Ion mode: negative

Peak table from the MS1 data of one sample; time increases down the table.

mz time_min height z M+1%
206.925 0.06 4.4e0 - -
175.881 0.07 2.0e0 - -
190.873 0.08 4.1e0 - -
159.894 0.10 6.1e0 - -
156.895 0.10 5.1e0 - -
134.991 0.15 1.0e1 - -
129.887 0.16 3.0e0 - -
148.904 0.17 4.1e0 - -
161.897 0.17 3.0e0 - -
146.938 0.18 1.3e1 - -
117.934 0.18 3.0e0 - -
162.890 0.19 8.1e0 - -
186.865 0.19 3.0e0 - -
137.008 0.19 4.4e1 - -
206.974 0.20 2.0e1 - -
156.896 0.21 9.1e0 - -
164.900 0.22 4.1e0 - -
162.984 0.23 1.8e1 - -
100.936 0.23 6.6e0 - -
138.013 0.23 3.0e0 - -
103.924 0.25 1.2e1 - -
144.896 0.25 4.1e0 - -
134.989 0.25 1.0e1 - -
118.990 0.25 1.0e1 - -
101.941 0.25 5.1e0 - -
117.930 0.25 4.1e0 - -
456.756 0.25 3.0e0 - -
158.883 0.25 3.0e0 - -
146.935 0.26 1.5e1 - -
180.838 0.29 3.9e0 - -
307.854 0.30 7.1e0 - -
174.876 0.31 8.1e0 - -
190.926 0.32 2.0e1 - -
206.916 0.32 6.1e0 - -
118.966 0.32 3.3e0 - -
112.986 0.32 3.0e0 - -
388.795 0.32 2.0e0 - -
165.899 0.33 3.0e0 - -
152.893 0.35 5.1e0 - -
158.891 0.35 4.1e0 - -
